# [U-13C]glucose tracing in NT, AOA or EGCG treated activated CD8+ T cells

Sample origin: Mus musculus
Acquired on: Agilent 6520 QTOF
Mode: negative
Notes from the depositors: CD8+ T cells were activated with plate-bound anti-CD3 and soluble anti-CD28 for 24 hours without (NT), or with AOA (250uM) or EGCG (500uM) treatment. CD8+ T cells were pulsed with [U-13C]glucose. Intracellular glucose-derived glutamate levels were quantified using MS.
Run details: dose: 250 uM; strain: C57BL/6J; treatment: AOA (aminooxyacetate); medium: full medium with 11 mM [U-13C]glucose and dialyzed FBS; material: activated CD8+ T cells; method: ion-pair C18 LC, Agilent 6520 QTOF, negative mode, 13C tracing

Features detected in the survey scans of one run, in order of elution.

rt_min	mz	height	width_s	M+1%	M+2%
2.00	469.011	1.2e3	5	-	-
2.00	257.000	1.2e3	3	-	-
2.00	313.005	1.2e3	5	-	-
2.00	441.010	1.1e3	3	-	-
2.00	177.000	1.5e3	4	-	-
2.00	223.013	1.3e3	5	-	-
2.00	218.992	1.3e3	2	-	-
2.01	291.006	2.1e3	7	-	-
2.01	332.096	2.1e3	15	-	-
2.01	273.015	1.8e3	6	-	-
2.01	319.011	1.2e3	4	-	-
2.01	299.008	1.2e3	2	-	-
2.01	244.997	1.7e3	10	-	-
2.01	309.000	1.7e3	11	-	-
2.01	276.997	1.7e3	8	-	-
2.01	451.014	1.2e3	10	-	-
2.01	321.008	1.2e3	3	-	-
2.01	194.997	1.7e3	5	-	-
2.01	285.003	1.5e3	6	-	-
2.01	381.006	1.4e3	4	-	-
2.01	405.013	1.3e3	2	-	-
2.01	473.009	1.2e3	8	-	-
2.01	487.015	1.2e3	5	-	-
2.01	162.993	1.2e3	4	-	-
2.02	226.992	3.0e3	4	-	-
2.02	193.061	2.0e3	1	-	-
2.02	190.051	2.0e3	1	-	-
2.02	323.010	1.8e3	12	-	-
2.02	373.006	1.7e3	10	-	-
2.02	145.047	1.4e3	4	-	-
2.02	351.007	1.4e3	5	-	-
2.02	189.039	1.2e3	3	-	-
2.02	92.034	1.8e3	2	-	-
2.02	145.044	1.4e3	2	-	-
2.02	333.006	1.2e3	5	-	-
2.02	445.008	1.2e3	14	-	-
2.03	117.012	3.8e3	1	-	-
2.03	116.007	2.4e3	1	-	-
2.03	118.016	1.8e3	1	-	-
2.03	71.014	1.5e3	1	-	-
2.03	383.011	1.2e3	6	-	-
2.03	235.002	1.2e3	1	-	-
2.04	159.025	1.3e3	1	-	-
2.04	399.013	1.2e3	5	-	-
2.05	163.034	3.4e3	1	-	-
2.05	160.024	2.6e3	1	-	-
2.05	252.995	1.1e3	1	-	-
2.05	131.035	2.3e3	1	-	-
2.06	194.993	1.2e3	4	-	-
2.06	343.003	1.2e3	6	-	-
2.07	291.004	1.4e3	1	-	-
2.07	153.000	1.3e3	1	-	-
2.07	333.093	1.2e3	3	-	-
2.08	226.985	4.0e3	3	-	-
2.08	114.991	2.2e3	8	-	-
2.08	360.997	1.3e3	3	-	-
2.09	283.108	1.9e3	2	-	-
2.11	385.006	1.2e3	1	-	-
2.12	276.996	1.4e3	1	-	-
2.12	469.015	1.2e3	7	-	-
2.12	335.006	1.1e3	3	-	-
2.12	209.005	1.4e3	5	-	-
2.13	177.001	1.2e3	3	-	-
2.14	305.011	1.2e3	8	-	-
2.14	403.008	1.2e3	12	-	-
2.15	218.993	1.3e3	2	-	-
2.15	401.013	1.3e3	6	-	-
2.16	405.010	1.3e3	7	-	-
2.16	319.006	1.2e3	7	-	-
2.16	301.007	1.4e3	7	-	-
2.16	307.002	1.3e3	5	-	-
2.16	335.003	1.3e3	8	-	-
2.17	345.002	1.3e3	16	-	-
2.17	427.011	1.2e3	4	-	-
2.17	360.998	1.6e3	5	-	-
2.17	273.011	1.3e3	5	-	-
2.17	417.007	1.2e3	2	-	-
2.17	321.008	1.2e3	4	-	-
2.17	367.013	1.1e3	2	-	-
2.18	381.007	1.2e3	8	-	-
2.18	353.004	1.2e3	1	-	-
2.18	351.010	1.2e3	2	-	-
2.18	407.011	1.1e3	2	-	-
2.18	399.007	1.1e3	7	-	-
2.18	218.991	1.3e3	2	-	-
2.19	146.966	2.3e3	11	-	-
2.19	381.002	1.4e3	17	-	-
2.19	405.006	1.2e3	2	-	-
2.19	303.001	1.2e3	3	-	-
2.20	318.999	1.5e3	1	-	-
2.20	333.005	1.4e3	5	-	-
2.21	419.009	1.3e3	2	-	-
2.21	435.011	1.2e3	15	-	-
2.21	194.995	1.2e3	3	-	-
2.21	391.001	1.5e3	6	19	-
2.21	397.006	1.2e3	3	-	-
2.21	327.002	1.2e3	2	-	-
2.21	385.005	1.1e3	9	-	-
2.22	129.019	3.7e3	9	-	-
2.22	234.995	1.4e3	10	-	-
2.22	170.992	1.3e3	12	-	-
2.22	373.004	1.9e3	12	-	-
2.22	147.022	1.2e3	8	-	-
2.23	351.006	1.5e3	10	-	-
2.23	383.013	1.1e3	6	-	-
2.23	357.002	1.4e3	10	-	-
2.23	218.993	1.4e3	2	-	-
2.23	419.014	1.2e3	3	-	-
2.24	194.993	1.7e3	3	-	-
2.24	313.001	1.2e3	7	-	-
2.24	369.009	1.4e3	7	-	-
2.24	303.004	1.2e3	3	-	-
2.25	273.016	1.6e3	1	-	-
2.25	309.000	1.5e3	7	25	-
2.25	391.004	1.5e3	9	-	-
2.25	202.997	1.4e3	4	-	-
2.25	247.001	1.2e3	3	-	-
2.25	224.997	1.2e3	3	-	-
2.25	71.013	2.3e3	3	-	-
2.25	321.006	1.6e3	10	-	-
2.25	375.003	1.6e3	20	-	-
2.25	147.024	1.5e3	1	-	-
2.25	379.003	1.4e3	5	-	-
2.25	371.007	1.3e3	19	-	-
2.26	223.012	1.4e3	3	-	-
2.26	344.997	1.4e3	5	-	-
2.26	274.998	1.2e3	6	-	-
2.27	280.995	1.5e3	1	-	-
2.27	319.004	1.4e3	5	-	-
2.28	175.011	1.2e3	3	-	-
2.28	437.012	1.5e3	17	-	-
2.28	278.997	1.4e3	2	-	-
2.28	223.014	1.3e3	1	-	-
2.29	177.002	1.9e3	9	-	-
2.29	369.003	1.4e3	1	-	-
2.29	431.007	1.1e3	3	-	-
2.29	375.006	1.6e3	2	-	-
2.29	387.013	1.5e3	10	-	-
2.29	393.000	1.5e3	7	-	-
2.29	357.002	1.7e3	5	-	-
2.29	287.000	1.3e3	3	-	-
2.29	473.006	1.3e3	8	-	-
2.29	397.005	1.3e3	5	-	-
2.29	377.007	1.2e3	2	-	-
2.29	230.998	1.2e3	10	-	-
2.30	301.003	1.7e3	11	-	-
2.30	337.014	1.5e3	7	-	-
2.30	287.005	1.4e3	4	-	-
2.30	294.999	1.4e3	8	-	-
2.30	267.003	1.2e3	3	-	-
2.30	373.008	1.9e3	2	28	-
2.30	457.009	1.3e3	18	-	-
2.31	330.998	1.6e3	19	-	-
2.31	147.023	1.6e3	3	-	-
2.31	253.002	1.5e3	3	-	-
2.31	393.006	1.4e3	2	-	-
2.31	191.008	1.2e3	5	-	-
2.31	305.010	1.7e3	9	-	-
2.31	236.995	1.2e3	2	-	-
2.31	175.014	2.7e3	5	-	-
2.31	327.001	1.5e3	10	-	-
2.31	453.008	1.3e3	13	-	-
2.31	131.027	1.1e3	3	-	-
2.32	344.999	1.6e3	2	-	-
2.32	173.010	2.7e3	5	16	-
2.32	177.006	2.0e3	3	-	-
2.32	363.009	1.2e3	1	-	-
2.32	376.999	1.2e3	3	-	-
2.32	315.008	1.2e3	6	-	-
2.32	298.999	1.1e3	1	-	-
2.33	359.001	1.7e3	18	-	-
2.33	283.005	1.3e3	3	-	-
2.33	367.006	1.3e3	25	-	-
2.33	407.005	1.2e3	8	-	-
2.33	471.009	1.2e3	11	-	-
2.33	267.003	1.2e3	1	-	-
2.33	429.006	1.2e3	4	-	-
2.33	346.999	1.1e3	2	-	-
2.33	375.003	1.7e3	11	-	-
2.33	423.004	1.5e3	12	-	-
2.33	411.000	1.2e3	3	-	-
2.33	437.010	1.7e3	20	-	-
2.33	383.010	1.5e3	6	-	-
2.34	451.012	1.3e3	17	-	-
2.34	221.002	1.3e3	8	-	-
2.34	234.994	1.2e3	2	-	-
2.34	393.003	1.5e3	9	-	-
2.34	419.011	1.5e3	13	-	-
2.34	403.007	1.2e3	11	-	-
2.34	255.014	1.2e3	3	-	-
2.34	311.002	1.1e3	9	-	-
2.34	431.006	1.1e3	2	-	-
2.35	343.002	2.0e3	37	-	-
2.35	252.997	1.4e3	3	-	-
2.35	399.013	1.3e3	3	-	-
2.35	345.003	1.2e3	2	-	-
2.35	411.007	1.2e3	12	-	-
2.35	207.003	1.1e3	6	-	-
2.35	281.002	1.5e3	2	-	-
2.35	317.004	1.4e3	17	-	-
